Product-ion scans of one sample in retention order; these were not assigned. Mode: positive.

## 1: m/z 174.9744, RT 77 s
mass = { 97.995, 107.000, 116.005, 117.002, 125.008, 137.002, 138.951, 146.006, 147.006, 174.976 };
relInt = { 44, 52, 100, 23, 13, 61, 27, 43, 15, 22 };

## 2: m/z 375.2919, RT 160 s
mass = { 151.071, 152.034, 200.964, 227.120, 257.092, 276.946, 297.946, 339.126, 365.826, 375.286 };
relInt = { 9, 9, 9, 8, 10, 9, 9, 8, 8, 100 };

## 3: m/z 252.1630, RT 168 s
mass = { 105.073, 106.068, 151.039, 164.108, 165.080, 181.085, 182.077, 192.137, 207.064, 234.150 };
relInt = { 68, 32, 37, 100, 39, 33, 36, 35, 32, 87 };

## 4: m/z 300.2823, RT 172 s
mass = { 139.073, 140.147, 143.082, 165.055, 188.993, 201.082, 209.147, 257.252, 263.731, 264.232 };
relInt = { 45, 63, 43, 45, 44, 45, 61, 60, 85, 100 };

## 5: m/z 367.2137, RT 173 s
mass = { 107.050, 193.080, 195.095, 205.078, 207.098, 235.104, 239.094, 289.075, 347.188, 365.193 };
relInt = { 11, 9, 9, 11, 8, 7, 8, 7, 9, 100 };

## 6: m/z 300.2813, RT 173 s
mass = { 138.063, 154.060, 176.987, 179.084, 188.137, 195.100, 262.130, 273.223, 281.092, 300.277 };
relInt = { 10, 10, 8, 8, 9, 12, 9, 9, 11, 100 };

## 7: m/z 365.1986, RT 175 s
mass = { 181.085, 205.082, 216.111, 225.098, 251.124, 319.149, 329.170, 345.172, 347.183, 363.178 };
relInt = { 25, 22, 26, 22, 30, 27, 33, 24, 87, 100 };

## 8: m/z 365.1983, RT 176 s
mass = { 195.097, 229.075, 283.163, 319.152, 329.168, 345.172, 347.182, 348.185, 363.177, 365.193 };
relInt = { 13, 7, 6, 11, 10, 7, 16, 6, 42, 100 };

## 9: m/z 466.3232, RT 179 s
mass = { 197.128, 203.139, 319.249, 320.242, 337.254, 338.257, 412.282, 413.283, 430.298, 431.296 };
relInt = { 16, 14, 25, 15, 32, 15, 100, 57, 57, 24 };

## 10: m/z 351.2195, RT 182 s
mass = { 149.057, 177.090, 233.118, 251.123, 284.077, 307.096, 315.201, 319.206, 349.198, 351.215 };
relInt = { 2, 2, 1, 1, 1, 1, 1, 1, 22, 100 };

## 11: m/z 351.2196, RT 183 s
mass = { 109.104, 161.095, 233.113, 269.147, 271.150, 297.182, 317.173, 331.190, 333.209, 349.198 };
relInt = { 5, 5, 6, 4, 4, 5, 4, 6, 9, 100 };

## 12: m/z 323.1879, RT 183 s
mass = { 205.081, 217.115, 271.171, 279.122, 289.179, 290.179, 291.192, 305.176, 307.194, 321.167 };
relInt = { 36, 46, 35, 85, 100, 54, 34, 55, 47, 49 };

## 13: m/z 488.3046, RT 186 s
mass = { 111.049, 151.078, 163.077, 189.089, 211.064, 304.144, 320.730, 413.266, 414.262, 470.288 };
relInt = { 35, 36, 35, 38, 51, 42, 39, 51, 35, 100 };

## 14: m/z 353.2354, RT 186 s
mass = { 107.081, 151.110, 158.973, 162.985, 209.035, 216.102, 236.169, 293.196, 315.210, 351.212 };
relInt = { 12, 12, 11, 12, 12, 12, 11, 14, 15, 100 };

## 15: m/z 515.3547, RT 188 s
mass = { 169.021, 176.143, 177.102, 177.130, 237.163, 279.148, 350.181, 454.155, 513.306, 515.348 };
relInt = { 9, 13, 50, 10, 9, 10, 16, 9, 9, 100 };

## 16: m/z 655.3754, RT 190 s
mass = { 237.109, 293.136, 294.139, 321.169, 339.178, 340.181, 341.187 };
relInt = { 3, 64, 12, 4, 100, 19, 3 };

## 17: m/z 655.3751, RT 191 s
mass = { 237.111, 293.137, 294.140, 321.165, 339.178, 340.181, 341.182 };
relInt = { 4, 67, 12, 4, 100, 24, 4 };

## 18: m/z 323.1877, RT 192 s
mass = { 171.117, 179.071, 237.110, 287.166, 289.178, 303.157, 305.174, 307.189, 321.166, 323.183 };
relInt = { 3, 3, 4, 2, 5, 2, 8, 3, 33, 100 };

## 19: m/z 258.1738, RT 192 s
mass = { 129.073, 132.015, 146.079, 160.097, 174.150, 181.090, 184.132, 216.160, 217.165, 258.171 };
relInt = { 11, 8, 21, 18, 12, 13, 10, 87, 12, 100 };

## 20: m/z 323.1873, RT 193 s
mass = { 121.063, 137.062, 203.145, 205.118, 287.163, 289.186, 303.156, 305.171, 307.191, 321.168 };
relInt = { 12, 7, 7, 7, 12, 9, 10, 16, 14, 100 };

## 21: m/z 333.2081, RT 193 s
mass = { 95.090, 111.041, 138.047, 138.101, 139.079, 178.850, 315.194, 318.211, 331.185, 333.203 };
relInt = { 7, 8, 7, 10, 8, 8, 27, 10, 28, 100 };

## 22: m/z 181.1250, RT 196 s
mass = { 97.070, 105.072, 107.086, 123.078, 126.072, 145.100, 149.052, 159.048, 168.843, 181.122 };
relInt = { 7, 8, 16, 7, 7, 11, 7, 6, 6, 100 };

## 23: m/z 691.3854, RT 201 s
mass = { 207.099, 208.103, 262.153, 329.140, 347.155, 349.199, 350.200, 363.173, 365.192, 366.195 };
relInt = { 45, 15, 16, 14, 13, 100, 24, 26, 76, 23 };

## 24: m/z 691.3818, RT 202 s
mass = { 207.099, 208.105, 259.083, 303.156, 347.180, 349.198, 350.202, 363.179, 365.193, 366.199 };
relInt = { 36, 10, 10, 10, 23, 53, 16, 12, 100, 25 };

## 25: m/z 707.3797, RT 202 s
mass = { 207.098, 221.114, 347.153, 363.175, 365.191, 366.196, 367.194, 380.182, 381.159, 393.222 };
relInt = { 40, 9, 10, 13, 100, 21, 8, 8, 9, 15 };

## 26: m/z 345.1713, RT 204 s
mass = { 100.953, 152.075, 165.056, 187.074, 207.098, 208.101, 260.135, 325.143, 329.165, 331.186 };
relInt = { 30, 30, 36, 50, 100, 46, 48, 30, 32, 33 };

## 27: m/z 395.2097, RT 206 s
mass = { 124.049, 165.053, 207.098, 208.102, 211.097, 229.081, 249.145, 261.149, 347.179, 393.227 };
relInt = { 8, 12, 100, 14, 9, 9, 9, 22, 14, 14 };

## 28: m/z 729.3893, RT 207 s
mass = { 207.097, 229.078, 283.130, 365.194, 366.196, 387.175, 388.178, 389.182, 390.195, 391.206 };
relInt = { 20, 79, 13, 54, 16, 100, 30, 18, 14, 19 };

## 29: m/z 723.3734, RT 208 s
mass = { 181.052, 211.063, 229.073, 241.076, 247.086, 363.147, 365.194, 379.246, 380.245, 381.162 };
relInt = { 24, 97, 100, 43, 35, 42, 34, 45, 23, 42 };

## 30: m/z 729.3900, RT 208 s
mass = { 229.082, 261.156, 365.193, 366.197, 371.157, 387.175, 388.177, 389.191, 390.194, 391.208 };
relInt = { 52, 16, 35, 16, 21, 100, 22, 24, 16, 25 };

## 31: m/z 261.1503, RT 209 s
mass = { 91.056, 119.085, 177.124, 207.136, 207.173, 219.104, 229.101, 246.150, 259.090, 259.132 };
relInt = { 71, 71, 89, 78, 72, 100, 80, 84, 72, 74 };

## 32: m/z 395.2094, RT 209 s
mass = { 136.048, 207.099, 262.153, 301.142, 303.157, 320.161, 331.186, 349.161, 393.221, 395.205 };
relInt = { 8, 100, 9, 9, 12, 10, 14, 20, 32, 15 };

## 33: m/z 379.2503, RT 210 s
mass = { 160.095, 223.067, 229.069, 262.036, 332.193, 349.192, 361.104, 377.192, 377.228, 379.245 };
relInt = { 38, 8, 9, 7, 8, 7, 7, 11, 14, 100 };

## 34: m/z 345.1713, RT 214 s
mass = { 187.073, 207.097, 208.110, 260.137, 271.102, 273.146, 301.142, 302.146, 329.173, 330.176 };
relInt = { 36, 12, 15, 26, 12, 16, 100, 12, 12, 12 };

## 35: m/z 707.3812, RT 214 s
mass = { 205.085, 207.099, 247.131, 319.150, 331.190, 347.183, 365.194, 366.197, 367.203, 379.244 };
relInt = { 11, 24, 13, 20, 13, 11, 100, 23, 8, 9 };

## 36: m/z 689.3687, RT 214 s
mass = { 247.129, 301.140, 319.150, 347.184, 348.185, 349.197, 350.196, 365.192, 366.199, 379.247 };
relInt = { 24, 56, 22, 98, 31, 100, 32, 97, 21, 21 };

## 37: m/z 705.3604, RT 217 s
mass = { 165.051, 206.125, 207.098, 221.116, 247.133, 279.117, 319.147, 348.191, 365.193, 366.197 };
relInt = { 4, 6, 17, 5, 6, 6, 5, 3, 100, 15 };

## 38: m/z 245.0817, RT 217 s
mass = { 90.987, 123.117, 131.084, 143.083, 167.068, 184.119, 191.083, 193.158, 212.092, 245.078 };
relInt = { 9, 12, 10, 8, 9, 10, 12, 11, 8, 100 };

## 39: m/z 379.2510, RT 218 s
mass = { 235.130, 237.083, 237.150, 261.100, 284.077, 327.199, 345.200, 359.215, 377.196, 377.230 };
relInt = { 14, 10, 10, 10, 9, 13, 10, 12, 13, 100 };

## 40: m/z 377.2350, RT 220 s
mass = { 177.024, 180.071, 182.123, 235.972, 236.135, 254.085, 257.118, 375.212, 375.286, 377.230 };
relInt = { 7, 8, 7, 8, 7, 7, 7, 18, 17, 100 };

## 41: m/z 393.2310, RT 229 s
mass = { 191.072, 193.090, 235.129, 250.151, 262.151, 306.181, 347.184, 348.192, 391.207, 393.225 };
relInt = { 6, 6, 9, 6, 6, 15, 27, 10, 12, 100 };

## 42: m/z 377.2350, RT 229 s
mass = { 191.068, 192.074, 231.134, 246.128, 249.144, 250.161, 291.163, 297.193, 375.214, 375.285 };
relInt = { 45, 39, 28, 47, 45, 27, 31, 25, 100, 42 };

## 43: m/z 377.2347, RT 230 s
mass = { 191.067, 228.112, 235.131, 246.122, 259.135, 287.125, 357.203, 375.215, 375.285, 377.231 };
relInt = { 14, 11, 21, 38, 9, 13, 9, 41, 22, 100 };

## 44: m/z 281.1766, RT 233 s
mass = { 165.132, 207.098, 208.104, 219.185, 229.080, 239.061, 240.193, 263.158, 263.198, 279.194 };
relInt = { 8, 100, 10, 7, 11, 7, 15, 8, 13, 10 };

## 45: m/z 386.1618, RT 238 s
mass = { 168.840, 227.137, 229.997, 231.018, 263.090, 292.161, 307.188, 308.189, 326.994, 386.157 };
relInt = { 8, 11, 7, 7, 11, 7, 100, 21, 8, 9 };

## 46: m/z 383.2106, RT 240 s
mass = { 100.077, 129.078, 162.045, 166.991, 239.110, 307.187, 308.189, 309.191, 370.413, 383.213 };
relInt = { 7, 7, 6, 7, 7, 100, 20, 6, 6, 16 };

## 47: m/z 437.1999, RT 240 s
mass = { 131.034, 176.066, 269.130, 292.117, 307.183, 311.122, 338.100, 363.147, 378.081, 437.195 };
relInt = { 10, 12, 9, 10, 14, 9, 12, 12, 9, 100 };

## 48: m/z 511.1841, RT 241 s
mass = { 124.993, 207.053, 226.955, 281.190, 283.135, 332.324, 341.158, 367.180, 377.076, 511.178 };
relInt = { 11, 11, 14, 17, 13, 11, 11, 11, 10, 100 };

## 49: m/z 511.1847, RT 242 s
mass = { 226.950, 249.201, 271.086, 281.182, 307.185, 368.656, 390.255, 421.159, 450.037, 511.178 };
relInt = { 7, 6, 6, 26, 13, 7, 6, 6, 8, 100 };

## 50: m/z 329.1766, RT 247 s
mass = { 153.032, 155.104, 177.129, 203.063, 211.129, 249.136, 253.175, 293.209, 294.885, 329.173 };
relInt = { 9, 12, 15, 9, 17, 11, 11, 13, 9, 100 };

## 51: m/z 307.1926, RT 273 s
mass = { 117.071, 131.089, 173.133, 175.148, 184.170, 207.099, 247.133, 288.233, 289.236, 307.189 };
relInt = { 19, 7, 7, 7, 7, 22, 7, 100, 30, 15 };

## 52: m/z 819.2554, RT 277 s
mass = { 264.167, 293.176, 308.142, 328.226, 418.847, 420.106, 421.116, 422.120, 423.127, 799.470 };
relInt = { 6, 6, 7, 7, 6, 24, 100, 49, 12, 6 };

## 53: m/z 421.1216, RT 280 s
mass = { 115.018, 193.082, 222.165, 263.136, 279.090, 335.145, 347.173, 364.194, 418.106, 419.247 };
relInt = { 38, 41, 43, 41, 100, 39, 41, 40, 44, 66 };

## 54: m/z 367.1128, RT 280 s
mass = { 279.090, 280.092, 297.097, 307.085, 325.095, 328.227, 334.887, 339.111, 340.115, 347.681 };
relInt = { 39, 25, 20, 15, 16, 18, 9, 100, 17, 8 };

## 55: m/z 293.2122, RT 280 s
mass = { 123.115, 153.125, 160.130, 161.095, 210.131, 233.845, 268.167, 275.196, 291.093, 291.191 };
relInt = { 34, 34, 33, 36, 33, 35, 35, 48, 35, 100 };

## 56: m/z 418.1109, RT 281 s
mass = { 109.069, 218.090, 233.122, 275.154, 279.085, 317.215, 333.162, 339.117, 339.194, 416.104 };
relInt = { 67, 75, 61, 73, 86, 97, 82, 62, 66, 100 };

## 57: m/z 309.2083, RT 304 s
mass = { 121.063, 149.095, 194.126, 207.095, 223.108, 235.131, 261.180, 291.191, 293.213, 307.187 };
relInt = { 66, 33, 41, 25, 17, 100, 17, 37, 17, 43 };

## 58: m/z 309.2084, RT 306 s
mass = { 121.062, 133.102, 148.094, 149.094, 194.130, 235.132, 236.134, 263.162, 291.194, 309.204 };
relInt = { 17, 12, 11, 49, 23, 51, 12, 11, 16, 100 };

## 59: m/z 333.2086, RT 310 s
mass = { 150.062, 165.088, 205.118, 207.098, 246.159, 247.160, 278.148, 287.160, 288.167, 331.184 };
relInt = { 5, 5, 5, 20, 100, 17, 9, 17, 8, 6 };

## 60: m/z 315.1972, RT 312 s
mass = { 133.104, 155.109, 225.163, 227.057, 229.077, 259.209, 299.118, 299.201, 313.176, 315.193 };
relInt = { 7, 7, 8, 8, 11, 7, 7, 7, 11, 100 };

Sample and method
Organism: Cyanobacteria
MS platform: maXis
Preparation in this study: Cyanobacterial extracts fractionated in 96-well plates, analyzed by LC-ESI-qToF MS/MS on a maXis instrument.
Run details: method: LC-ESI-qToF MS/MS, maXis
Dataset: Cyanobacteria
